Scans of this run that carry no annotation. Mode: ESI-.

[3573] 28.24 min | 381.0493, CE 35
Product m/z:
241.0063
Height:
1000

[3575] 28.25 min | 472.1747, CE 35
Product m/z:
161.0202,174.9431,295.1899,353.2400,354.3076,409.1041,411.0570,428.0495,453.3501,454.2796
Height:
25,61,84,460,1000,69,139,71,226,59

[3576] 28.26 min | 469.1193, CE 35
Product m/z:
198.9765,293.2387,341.1779,384.2062,391.1550,409.2904,424.2241,425.2244,426.2892,451.4738
Height:
24,39,40,30,26,25,112,396,1000,44

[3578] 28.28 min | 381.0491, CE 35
Product m/z:
241.0115
Height:
1000

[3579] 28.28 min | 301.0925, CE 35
Product m/z:
100.9497,113.0148,123.9437,125.0403,139.0347,159.0000,160.9986,169.0315,181.0600,223.0439
Height:
209,144,164,49,775,121,1000,355,87,134

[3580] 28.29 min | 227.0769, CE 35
Product m/z:
181.0121
Height:
1000

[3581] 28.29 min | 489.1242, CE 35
Product m/z:
150.8808,174.9821,309.1899,337.0845,397.3194,409.0135,442.0918,443.1481,445.2982,471.1756
Height:
873,164,478,723,220,477,116,244,850,1000

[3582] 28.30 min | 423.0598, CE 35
Product m/z:
181.0741,198.9859,199.9880,215.0151,242.9561,261.0509,262.1223,303.1286,343.2063,379.2835
Height:
46,850,136,303,166,1000,145,34,89,51

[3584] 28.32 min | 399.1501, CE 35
Product m/z:
353.1959
Height:
1000

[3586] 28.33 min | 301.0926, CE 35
Product m/z:
100.8955,113.0412,123.9245,138.9271,143.0269,158.9564,160.9346,169.0621,180.9975,223.0422
Height:
177,152,148,735,58,118,1000,351,78,108

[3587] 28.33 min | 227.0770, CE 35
Product m/z:
181.0455
Height:
1000

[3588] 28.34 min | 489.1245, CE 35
Product m/z:
151.0772,175.0314,277.1898,309.2279,337.1329,403.2766,409.2665,443.4541,445.2127,471.3010
Height:
943,194,328,618,558,130,275,116,1000,906

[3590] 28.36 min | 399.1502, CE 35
Product m/z:
353.1812
Height:
1000

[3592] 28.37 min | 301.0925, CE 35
Product m/z:
100.9862,113.0057,123.9511,125.0348,138.9630,158.9935,160.9463,169.0546,180.9389,223.1105
Height:
158,129,156,58,662,77,1000,408,71,121

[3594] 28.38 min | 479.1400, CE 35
Product m/z:
161.1407,309.1828,317.0944,347.3632,349.0993,391.3001,433.2538,435.2468,443.0255,461.3118
Height:
39,74,54,51,39,36,1000,43,66,159

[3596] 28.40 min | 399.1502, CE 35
Product m/z:
353.2946
Height:
1000

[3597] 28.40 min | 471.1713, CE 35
Product m/z:
174.8983,295.1402,353.3301,391.4228,411.1572,425.2357,426.9300,433.2037,435.2279,453.2612
Height:
319,376,909,113,557,268,267,1000,347,819

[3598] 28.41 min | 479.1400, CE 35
Product m/z:
298.7948,309.1394,349.4174,363.0752,388.3231,391.0852,392.9889,433.1726,435.0712,461.0819
Height:
21,26,24,41,24,28,42,1000,104,132

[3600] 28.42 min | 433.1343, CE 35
Product m/z:
139.0788,143.0720,160.9179,181.0602,193.0910,223.0343,293.1258,301.1722,347.0582,389.2410
Height:
113,29,266,25,25,30,25,1000,43,29

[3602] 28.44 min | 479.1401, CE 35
Product m/z:
309.3373,312.1415,363.2510,432.1620,433.1688,435.3142,461.2515
Height:
20,21,20,29,1000,37,74

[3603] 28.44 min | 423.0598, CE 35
Product m/z:
119.0701,181.0829,198.9992,215.0046,242.9833,261.0192,303.1170,343.2727,379.2898
Height:
21,56,787,333,167,1000,25,93,50

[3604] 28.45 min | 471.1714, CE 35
Product m/z:
160.9642,175.1130,295.0818,353.2819,409.2173,411.3161,433.2369,434.1626,435.2728,453.3148
Height:
124,191,260,427,111,361,1000,256,130,438

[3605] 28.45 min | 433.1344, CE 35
Product m/z:
123.9344,139.0258,160.9459,178.9697,180.9715,223.1503,293.1045,301.1139,347.1357,415.2072
Height:
31,162,273,26,21,36,23,1000,42,40

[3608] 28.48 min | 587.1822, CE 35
Product m/z:
292.9835,483.2131,501.2593,542.6805,543.3233,569.2743
Height:
30,109,24,36,1000,27

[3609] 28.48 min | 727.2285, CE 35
Product m/z:
301.1340,433.2020,667.1917
Height:
25,1000,91

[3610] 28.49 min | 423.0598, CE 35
Product m/z:
181.1201,198.9957,215.0109,242.9804,261.0334,303.2272,343.2912,379.2103
Height:
39,827,271,133,1000,22,101,51

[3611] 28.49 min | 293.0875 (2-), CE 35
Product m/z:
171.1876,178.8907,188.9921,221.0208,229.2845,231.3021,247.2905,249.1286,274.9975,275.6213
Height:
173,157,427,708,235,188,130,1000,319,325

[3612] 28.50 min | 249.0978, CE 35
Product m/z:
136.9736,142.8761,161.0425,164.9711,167.0312,170.8510,187.1625,203.0138,205.1625,231.1115
Height:
114,79,93,1000,128,79,100,318,298,583

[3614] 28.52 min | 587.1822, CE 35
Product m/z:
249.0641,292.9129,483.2507,501.4007,543.2307
Height:
26,68,100,55,1000

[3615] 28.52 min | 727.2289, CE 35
Product m/z:
301.0540,433.1856,667.2488,709.2877
Height:
37,1000,71,36

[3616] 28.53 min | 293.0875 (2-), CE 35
Product m/z:
129.0639,213.2679,221.1003,230.9738,237.1172,247.1677,249.2105,257.2099,275.0953,278.1818
Height:
166,206,634,346,195,451,1000,307,677,165

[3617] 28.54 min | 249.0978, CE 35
Product m/z:
130.9109,137.0681,149.1882,164.9471,167.0348,201.1870,202.9921,205.0592,231.1115,233.0262
Height:
77,236,133,209,277,290,115,543,1000,333

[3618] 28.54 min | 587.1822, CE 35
Product m/z:
249.0820,249.9500,483.1863,484.2567,501.3934,502.3541,543.2334,544.2709,569.2826
Height:
41,26,56,53,40,63,1000,822,20

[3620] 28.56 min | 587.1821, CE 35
Product m/z:
248.8921,292.7652,483.2541,501.2471,543.2154
Height:
71,54,109,68,1000

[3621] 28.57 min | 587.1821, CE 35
Product m/z:
249.0433,249.9673,293.9596,483.2592,484.2440,501.2986,502.2289,543.2037,544.2082
Height:
59,39,39,29,120,45,76,844,1000

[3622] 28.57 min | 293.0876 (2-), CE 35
Product m/z:
131.1935,161.3432,163.2430,203.1920,213.2104,220.9671,231.3248,232.9403,249.1028,275.2278
Height:
181,396,143,541,225,241,185,331,1000,895

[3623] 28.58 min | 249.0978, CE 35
Product m/z:
118.9689,129.0404,135.0751,164.9855,189.1902,203.0270,205.2498,206.9932,221.1960,231.1542
Height:
150,134,131,1000,258,416,206,273,253,629

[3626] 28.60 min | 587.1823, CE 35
Product m/z:
248.9153,250.1698,292.7393,293.9026,483.1085,484.1982,502.2673,543.2720,544.3234,569.2441
Height:
168,189,106,124,68,113,32,1000,832,34

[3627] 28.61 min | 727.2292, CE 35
Product m/z:
292.8582,433.2169,434.2938,667.2996,709.1976
Height:
27,1000,60,48,38

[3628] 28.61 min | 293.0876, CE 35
Product m/z:
136.9368,156.9046,164.8919,190.0510,213.1595,244.1070,249.2114,251.2148,253.1912,277.0399
Height:
338,223,180,182,369,295,190,1000,141,562

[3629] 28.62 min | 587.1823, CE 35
Product m/z:
250.7858,294.7208,426.9724,485.2476,502.9477,503.5610,513.5110,544.3741,545.4265,571.2274
Height:
282,214,161,302,376,432,200,490,1000,244

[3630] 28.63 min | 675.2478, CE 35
Product m/z:
307.1745,351.2010,381.2590,422.1393,453.1531,503.2838,553.4459,629.3983,631.0851,657.1787
Height:
181,264,1000,153,219,295,380,216,278,341

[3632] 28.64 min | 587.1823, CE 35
Product m/z:
249.3030,250.2013,251.0101,265.0075,294.8190,502.8796,543.3047,544.2826,545.2452,571.7643
Height:
671,162,538,225,447,334,284,279,1000,438

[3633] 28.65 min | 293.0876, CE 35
Product m/z:
129.0068,165.1075,175.1316,185.1224,205.1646,207.1828,248.8214,250.1854,251.0417,276.7750
Height:
105,134,114,141,80,142,116,138,1000,354

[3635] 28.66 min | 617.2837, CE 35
Product m/z:
183.1502,275.1042,308.9548,319.3433,323.1969,341.2407,455.3484,487.2376,571.3417,573.1786
Height:
398,489,365,322,1000,433,460,564,457,376

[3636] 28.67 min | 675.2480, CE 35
Product m/z:
381.3200,453.2520,509.2151,587.2903,629.1670,631.2015,633.2299,639.1556,652.5546,657.5012
Height:
1000,208,440,196,166,234,558,468,206,180

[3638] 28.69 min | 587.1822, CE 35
Product m/z:
249.1827,251.0200,292.9112,294.8930,413.4542,425.2332,485.2828,517.1941,571.0694,579.9742
Height:
287,241,562,474,241,176,401,211,542,1000

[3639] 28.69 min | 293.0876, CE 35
Product m/z:
87.0925,122.0306,128.9996,156.9768,181.1469,214.9149,249.2847,251.0954,277.1014,280.0830
Height:
74,62,96,250,150,83,78,1000,193,126

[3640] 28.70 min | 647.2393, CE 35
Product m/z:
249.1811,292.7432,327.1947,353.2677,481.2514,485.2064,600.8317,603.2780,610.9218,629.2800
Height:
260,187,92,1000,67,74,100,336,80,365

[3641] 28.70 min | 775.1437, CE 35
Product m/z:
611.2606,645.2106,697.2631,709.3602,723.2803,739.0864,740.1617,741.2905,756.3828,757.2945
Height:
181,357,95,102,346,78,71,636,124,1000

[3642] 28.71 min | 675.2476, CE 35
Product m/z:
351.3568,381.0594,509.1718,516.8572,519.6536,551.5301,589.1470,631.2664,644.7123,657.3254
Height:
289,1000,457,114,164,145,263,248,105,567

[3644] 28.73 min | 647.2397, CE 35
Product m/z:
248.7915,292.9649,353.2178,417.1384,449.1365,515.3971,561.2737,567.1006,627.4597,629.6074
Height:
173,260,1000,75,87,56,171,120,55,499

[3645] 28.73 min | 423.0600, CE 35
Product m/z:
119.1154,181.0036,198.9962,215.0069,242.9350,261.0192,343.2951,379.2455
Height:
29,48,927,369,148,1000,111,48

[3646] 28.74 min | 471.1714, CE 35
Product m/z:
160.9257,174.9777,295.1678,353.2413,409.2600,411.2374,424.8463,433.2461,435.2190,453.1893
Height:
130,354,635,331,145,880,111,518,184,1000

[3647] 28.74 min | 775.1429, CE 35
Product m/z:
611.2946,645.2054,709.2271,722.3729,723.2471,739.2487,740.4700,741.3582,756.4105,757.2463
Height:
236,277,128,96,395,106,203,655,286,1000

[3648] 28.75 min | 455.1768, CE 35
Product m/z:
156.9371,160.9980,175.0401,279.1681,337.1757,339.2350,369.2485,395.3125,409.2273,437.2915
Height:
144,102,256,845,103,146,226,416,1000,602

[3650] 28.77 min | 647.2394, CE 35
Product m/z:
206.9733,221.2483,248.9088,309.1003,353.3138,567.3723,598.4280,601.3462,603.2328,629.3719
Height:
110,104,458,142,1000,177,129,83,132,394

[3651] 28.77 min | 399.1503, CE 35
Product m/z:
353.1884
Height:
1000

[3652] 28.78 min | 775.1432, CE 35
Product m/z:
611.2546,645.1354,691.2139,697.2993,709.4160,723.2429,739.3028,740.4045,741.3453,757.1884
Height:
149,272,86,78,77,328,73,65,546,1000

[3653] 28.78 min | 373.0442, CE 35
Product m/z:
287.1765,329.1700,355.2060
Height:
501,1000,43

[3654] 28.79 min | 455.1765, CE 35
Product m/z:
160.9923,174.8599,279.2275,339.2274,349.2012,369.1890,395.2608,409.2777,411.2085,437.2010
Height:
100,134,924,252,217,221,408,1000,89,700

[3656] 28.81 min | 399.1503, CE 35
Product m/z:
353.2355
Height:
1000

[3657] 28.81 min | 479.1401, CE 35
Product m/z:
309.2535,310.9862,313.0954,383.1575,391.1349,418.3051,433.2699,435.1786,443.3159,461.3922
Height:
229,98,91,97,75,118,1000,264,125,444

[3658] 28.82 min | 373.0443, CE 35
Product m/z:
287.0802,329.1062,355.0603
Height:
494,1000,44

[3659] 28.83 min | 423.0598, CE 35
Product m/z:
181.1113,199.0167,200.0241,214.9894,216.1085,242.9112,261.0444,262.1049,343.2185,379.2589
Height:
52,809,79,297,32,182,1000,135,76,25

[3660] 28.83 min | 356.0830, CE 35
Product m/z:
194.0397,222.0742,223.0790,248.9451,264.1220,265.2080,292.7094,294.3276,309.9095,337.1697
Height:
28,40,67,779,40,71,1000,25,262,59

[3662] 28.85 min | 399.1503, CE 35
Product m/z:
353.2077
Height:
1000

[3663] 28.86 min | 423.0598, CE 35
Product m/z:
181.0893,198.9680,200.0262,215.0101,215.9820,242.8979,261.0553,262.1056,343.2392,379.1710
Height:
43,860,130,290,43,167,1000,166,81,32

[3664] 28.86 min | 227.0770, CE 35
Product m/z:
181.0433
Height:
1000

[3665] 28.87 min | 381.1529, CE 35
Product m/z:
147.0651,201.0990,219.0920,241.0637,283.0883,291.1382,309.2358,335.2250,363.3116
Height:
532,31,57,226,21,150,747,56,1000

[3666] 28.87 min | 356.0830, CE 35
Product m/z:
192.0445,223.1872,248.9390,264.1380,292.3044,292.9466,309.8734,323.3384,337.3718,338.1064
Height:
43,62,794,240,283,1000,431,30,40,41

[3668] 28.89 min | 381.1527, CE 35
Product m/z:
147.0519,201.0554,219.1437,241.0955,263.0402,291.1942,309.2697,335.2198,363.2204
Height:
528,32,52,143,28,151,693,31,1000

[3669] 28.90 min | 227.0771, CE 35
Product m/z:
181.0193,183.0035,209.0249
Height:
1000,24,34

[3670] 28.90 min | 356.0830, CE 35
Product m/z:
192.0689,249.0024,261.0057,264.1367,269.2753,292.7501,294.1334,309.8640,337.8605,339.3286
Height:
21,936,21,183,25,1000,23,437,157,22

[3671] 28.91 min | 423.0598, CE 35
Product m/z:
181.0143,198.9915,200.0378,215.0677,216.0950,242.9097,243.9707,261.0287,262.0227,343.1274
Height:
42,833,127,290,41,192,29,1000,182,70

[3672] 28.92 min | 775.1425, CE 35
Product m/z:
611.2926,612.2619,645.1567,646.1808,723.1393,724.1689,741.3697,742.2533,757.1927,758.2124
Height:
161,179,222,271,298,368,393,359,822,1000

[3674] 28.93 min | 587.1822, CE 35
Product m/z:
249.1033,351.2755,451.0430,494.9951,501.1734,507.0074,515.1687,539.3397,541.2565,543.2897
Height:
1000,109,155,103,116,81,117,346,253,700

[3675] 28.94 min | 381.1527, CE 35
Product m/z:
147.0870,201.0977,219.1473,241.0284,263.1800,291.1673,309.1491,321.2880,335.2253,363.1928
Height:
518,36,56,198,45,124,707,25,31,1000

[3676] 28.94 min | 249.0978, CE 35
Product m/z:
103.0836,149.1209,161.0398,165.0540,172.8351,202.9510,205.0454,213.2587,231.2464
Height:
20,40,566,1000,44,64,222,40,310

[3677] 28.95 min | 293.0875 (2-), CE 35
Product m/z:
110.8135,167.1622,171.0599,176.9628,220.8751,233.0121,247.1033,249.1733,275.0376,278.3076
Height:
164,180,276,164,605,168,975,792,1000,172

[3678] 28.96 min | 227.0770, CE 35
Product m/z:
180.9754,183.1011
Height:
1000,45

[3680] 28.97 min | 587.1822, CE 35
Product m/z:
248.7907,292.1433,293.0532,303.0856,351.1873,433.2075,518.0704,542.1209,543.3488,568.3266
Height:
1000,168,525,175,192,102,108,248,324,125

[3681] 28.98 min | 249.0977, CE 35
Product m/z:
161.0430,165.0902,169.0769,187.0690,188.8759,203.0989,205.0702,217.1307,220.9765,231.0867
Height:
601,1000,108,131,88,267,302,201,107,441

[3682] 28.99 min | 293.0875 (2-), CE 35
Product m/z:
154.8649,159.1151,161.0759,171.1316,213.0479,221.1743,247.1037,249.0441,257.2017,275.1360
Height:
191,493,224,154,185,301,884,938,161,1000

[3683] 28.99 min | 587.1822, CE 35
Product m/z:
249.7306,292.9888,293.9729,416.2291,456.2931,484.1483,498.0963,542.4518,544.1356,570.1992
Height:
803,1000,535,360,417,381,612,359,631,956

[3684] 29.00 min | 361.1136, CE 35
Product m/z:
153.0336,161.0315,207.1113,231.2558,273.2654,293.1355,314.9846,317.2269,341.2060,343.1548
Height:
316,122,107,38,51,34,1000,240,28,115

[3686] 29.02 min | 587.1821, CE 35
Product m/z:
207.2502,248.9090,266.2848,292.2299,292.9056,467.6641,498.2219,543.1910,569.4152,570.3702
Height:
263,1000,43,604,729,68,105,192,62,76

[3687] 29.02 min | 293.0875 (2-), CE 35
Product m/z:
113.0541,189.3116,206.9321,221.1284,233.3660,247.2032,249.1882,265.2357,273.0370,275.1423
Height:
212,308,305,601,484,441,774,327,190,1000

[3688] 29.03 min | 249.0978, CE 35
Product m/z:
129.0722,160.9448,165.0289,177.1021,201.2007,204.9949,207.1170,218.9435,229.1987,230.9522
Height:
181,1000,936,168,756,522,459,203,217,658

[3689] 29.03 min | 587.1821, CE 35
Product m/z:
206.8557,248.8483,288.8159,352.3035,437.0390,492.3505,513.4163,544.2266,546.0413,569.3557
Height:
286,569,204,217,190,187,273,823,296,1000

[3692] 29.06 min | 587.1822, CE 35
Product m/z:
207.1990,249.0686,250.0369,292.7549,444.6860,472.3027,502.3215,514.1436,543.6082,569.5295
Height:
204,1000,268,396,230,263,155,195,378,280

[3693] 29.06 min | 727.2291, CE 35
Product m/z:
301.1260,431.1244,432.1781,433.2192,709.2946
Height:
24,26,42,1000,165

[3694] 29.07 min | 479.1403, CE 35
Product m/z:
309.0595,326.2943,331.2525,381.3943,393.2041,433.1601,435.0904,443.1668,460.2849,461.2871
Height:
75,28,38,64,68,1000,117,42,41,163

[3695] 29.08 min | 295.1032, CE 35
Product m/z:
138.8446,156.9817,165.1413,191.0293,193.2094,231.2802,249.0318,251.0625,253.2235,277.2078
Height:
207,89,332,82,93,108,152,803,104,1000

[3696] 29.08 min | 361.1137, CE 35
Product m/z:
153.0498,161.0840,184.1877,199.0977,207.0965,215.0886,273.1374,314.9988,317.0018,343.0646
Height:
718,281,38,36,153,45,58,1000,353,278

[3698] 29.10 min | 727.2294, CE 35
Product m/z:
301.2219,432.3472,433.2698,709.2122
Height:
30,52,1000,65

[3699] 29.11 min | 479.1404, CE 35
Product m/z:
309.0844,333.2343,347.3046,362.9448,391.4035,393.1483,433.2425,435.1087,443.4400,461.2745
Height:
46,33,55,44,31,32,1000,186,35,172

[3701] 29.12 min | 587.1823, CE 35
Product m/z:
189.2185,206.9419,251.1294,292.2567,345.1068,473.3918,502.7874,545.2059,570.3952,571.2513
Height:
617,674,771,514,919,1000,548,585,670,779

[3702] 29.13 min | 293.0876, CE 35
Product m/z:
137.1600,139.1513,165.0660,185.1018,205.9370,207.1910,234.9169,249.0685,251.0531,276.7910
Height:
98,103,110,157,129,127,176,448,1000,610

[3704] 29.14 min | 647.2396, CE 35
Product m/z:
221.0744,248.9554,293.1267,352.1492,353.2827,522.1846,557.1971,585.8768,628.5059,629.5795
Height:
57,388,109,37,1000,48,74,97,40,157

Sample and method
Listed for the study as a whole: Petroselinum crispum, blank sample
Acquired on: LTQ-FT (Thermo Fisher Scientific)
Sample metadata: treatment: cultivation shelf grown, 15N labeled; tissue: root; organism: Petroselinum crispum; cultivar: Paramount
Dataset: LC-MS analysis of parsley
